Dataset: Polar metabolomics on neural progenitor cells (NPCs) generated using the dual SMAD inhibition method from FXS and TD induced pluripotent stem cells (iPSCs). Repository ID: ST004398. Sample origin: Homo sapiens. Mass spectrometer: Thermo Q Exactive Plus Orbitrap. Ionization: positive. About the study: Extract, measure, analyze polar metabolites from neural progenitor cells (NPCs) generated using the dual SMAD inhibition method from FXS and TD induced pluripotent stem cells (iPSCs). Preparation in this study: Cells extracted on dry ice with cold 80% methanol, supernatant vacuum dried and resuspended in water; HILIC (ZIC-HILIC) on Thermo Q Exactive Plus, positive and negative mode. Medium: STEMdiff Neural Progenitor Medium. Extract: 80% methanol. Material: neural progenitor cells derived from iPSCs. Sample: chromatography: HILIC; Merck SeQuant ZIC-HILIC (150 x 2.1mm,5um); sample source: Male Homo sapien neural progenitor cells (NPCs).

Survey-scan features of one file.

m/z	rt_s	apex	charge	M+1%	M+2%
651.114	644	2.5e5	-	-	-
657.149	644	1.4e5	-	-	-
691.060	644	7.8e4	-	-	-
241.216	644	5.6e4	-	-	-
105.070	644	4.9e4	-	-	-
175.119	644	4.9e4	-	-	-
669.078	646	4.3e5	1	41	55
146.165	646	3.1e5	-	-	-
89.108	646	1.3e5	-	-	-
365.105	646	8.7e4	-	-	-
153.288	646	8.5e4	-	-	-
164.093	646	5.1e4	-	-	-
97.065	646	5.0e4	-	-	-
105.045	646	4.5e4	-	-	-
679.103	646	4.4e4	-	-	-
187.108	646	4.3e4	-	-	-
140.071	646	3.7e4	-	-	-
184.065	646	3.5e4	-	-	-
309.165	647	3.6e5	1	17	-
188.176	647	2.6e5	-	-	-
262.050	647	2.5e5	-	-	-
308.082	647	2.4e5	-	-	-
484.116	647	2.3e5	-	-	-
70.571	647	1.2e5	-	-	-
399.144	647	6.7e4	-	-	-
226.122	647	5.8e4	-	-	-
733.106	649	1.5e5	1	34	-
638.141	649	7.2e4	-	-	-
231.061	649	7.1e4	-	-	-
652.116	649	6.7e4	-	-	-
138.091	649	5.9e4	-	-	-
199.169	649	4.8e4	-	-	-
749.081	649	4.2e4	-	-	-
111.075	649	3.9e4	-	-	-
258.110	649	3.7e4	-	-	-
245.077	650	4.1e5	-	-	-
711.126	650	1.4e5	-	-	-
755.089	650	9.2e4	-	-	-
285.069	650	9.0e4	-	-	-
215.154	650	6.3e4	-	-	-
213.094	650	6.0e4	-	-	-
544.235	650	5.6e4	-	-	-
306.075	650	5.6e4	-	-	-
130.123	650	5.3e4	-	-	-
127.050	650	4.7e4	-	-	-
198.124	650	3.6e4	-	-	-
271.053	652	5.5e5	1	11	-
287.027	652	8.8e4	-	-	-
388.109	652	6.4e4	-	-	-
212.084	652	5.8e4	-	-	-
775.211	652	5.6e4	-	-	-
310.096	652	5.2e4	-	-	-
259.021	652	4.7e4	-	-	-
152.107	652	4.4e4	-	-	-
251.185	652	4.3e4	-	-	-
388.181	653	9.9e4	-	-	-
257.153	653	6.9e4	-	-	-
129.070	653	3.6e4	-	-	-
142.939	654	2.2e5	-	-	-
164.128	654	6.1e4	-	-	-
202.997	654	5.8e4	-	-	-
244.023	654	5.7e4	-	-	-
194.154	654	4.0e4	-	-	-
506.944	656	2.7e5	1	31	22
626.904	656	7.6e4	-	-	-
524.955	656	7.2e4	-	-	-
164.920	656	7.1e4	-	-	-
143.118	656	5.2e4	-	-	-
621.317	656	5.2e4	-	-	-
226.180	656	3.5e4	-	-	-
506.958	657	5.0e5	-	-	-
547.971	657	4.2e5	1	25	16
604.922	657	1.8e5	-	-	-
530.033	657	1.6e5	-	-	-
528.942	657	1.5e5	-	-	-
523.972	657	1.2e5	-	-	-
566.924	657	6.3e4	-	-	-
561.969	657	6.3e4	-	-	-
544.943	657	4.9e4	-	-	-
702.899	657	4.7e4	-	-	-
188.115	659	1.3e5	-	-	-
375.223	659	6.4e4	-	-	-
174.112	659	4.0e4	-	-	-
201.123	659	3.9e4	-	-	-
354.007	660	2.2e5	-	-	-
698.971	660	9.8e4	-	-	-
310.008	660	5.8e4	-	-	-
168.138	660	4.9e4	-	-	-
375.989	660	4.0e4	-	-	-
171.141	660	3.9e4	-	-	-
284.294	660	3.9e4	-	-	-
133.105	660	3.5e4	-	-	-
297.056	662	6.1e5	1	17	15
256.030	662	4.0e5	1	16	12
243.026	662	7.5e4	-	-	-
410.958	662	6.9e4	-	-	-
429.012	662	6.0e4	-	-	-
432.939	662	5.7e4	-	-	-
98.985	662	4.0e4	-	-	-
236.998	663	4.5e5	-	-	-
274.040	663	1.5e5	-	-	-
278.012	663	1.2e5	-	-	-
407.030	663	1.1e5	-	-	-
321.075	663	9.0e4	-	-	-
554.999	663	7.7e4	-	-	-
334.962	663	5.9e4	-	-	-
230.990	663	5.7e4	-	-	-
340.019	663	5.4e4	-	-	-
210.149	663	4.9e4	-	-	-
125.060	663	3.9e4	-	-	-
97.065	663	3.9e4	-	-	-
107.086	663	3.4e4	-	-	-
286.053	665	7.6e4	-	-	-
252.972	665	6.4e4	-	-	-
127.039	665	5.1e4	-	-	-
165.070	665	4.2e4	-	-	-
142.142	665	3.5e4	-	-	-
309.129	666	1.3e5	-	-	-
382.959	666	7.2e4	-	-	-
204.087	666	5.2e4	-	-	-
400.969	667	1.9e5	-	-	-
264.071	667	1.7e5	-	-	-
460.949	667	9.5e4	-	-	-
124.052	667	4.4e4	-	-	-
186.149	667	4.3e4	-	-	-
188.129	667	4.1e4	-	-	-
724.961	669	7.1e4	-	-	-
702.979	669	6.5e4	-	-	-
378.959	669	6.1e4	-	-	-
422.951	669	5.2e4	-	-	-
524.900	669	5.1e4	-	-	-
400.941	669	4.9e4	-	-	-
82.066	669	4.6e4	-	-	-
556.137	669	4.4e4	-	-	-
165.102	669	4.3e4	-	-	-
99.067	669	3.9e4	-	-	-
99.044	669	3.4e4	-	-	-
440.962	670	1.5e5	-	-	-
606.084	670	1.2e5	-	-	-
406.949	670	1.0e5	-	-	-
386.060	670	1.0e5	-	-	-
403.999	670	9.4e4	-	-	-
212.084	670	4.7e4	-	-	-
150.102	670	4.3e4	-	-	-
425.981	670	4.2e4	-	-	-
200.128	670	3.8e4	-	-	-
111.075	670	3.6e4	-	-	-
384.967	672	3.0e5	-	-	-
444.031	672	1.5e5	-	-	-
268.211	672	7.1e4	-	-	-
245.136	672	6.4e4	-	-	-
176.143	672	6.0e4	-	-	-
482.931	672	5.2e4	-	-	-
227.200	672	4.6e4	-	-	-
284.961	672	4.4e4	-	-	-
171.156	672	4.0e4	-	-	-
123.092	672	3.8e4	-	-	-
83.050	672	3.5e4	-	-	-
169.086	673	3.9e4	-	-	-
298.187	675	1.9e5	-	-	-
505.959	675	9.5e4	-	-	-
170.092	675	5.0e4	-	-	-
286.958	675	4.8e4	-	-	-
183.149	675	4.2e4	-	-	-
213.185	675	4.1e4	-	-	-
109.065	675	3.7e4	-	-	-
178.097	675	3.4e4	-	-	-
483.991	676	5.4e5	1	13	-
603.937	676	3.9e4	-	-	-
527.956	676	3.8e4	-	-	-
358.233	676	3.7e4	-	-	-
505.975	677	1.1e5	-	-	-
233.655	677	7.4e4	-	-	-
353.003	677	7.2e4	-	-	-
106.087	677	4.6e4	-	-	-
436.341	679	5.3e4	-	-	-
236.149	679	5.1e4	-	-	-
197.153	679	4.5e4	-	-	-
389.345	679	4.3e4	-	-	-
244.033	679	4.1e4	-	-	-
171.138	679	3.9e4	-	-	-
158.922	680	6.6e4	-	-	-
144.077	680	4.2e4	-	-	-
313.175	680	3.6e4	-	-	-
351.151	682	3.6e5	-	-	-
263.087	682	1.6e5	-	-	-
156.149	682	4.8e4	-	-	-
165.077	682	4.4e4	-	-	-
380.858	682	4.2e4	-	-	-
252.159	682	3.5e4	-	-	-
150.066	682	3.3e4	-	-	-
328.075	683	3.3e5	-	-	-
344.049	683	9.2e4	-	-	-
205.004	683	7.8e4	-	-	-
120.089	683	4.8e4	-	-	-
399.144	683	4.7e4	-	-	-
357.933	683	4.1e4	-	-	-
232.169	683	3.5e4	-	-	-
330.073	685	2.2e5	-	-	-
153.077	685	6.3e4	-	-	-
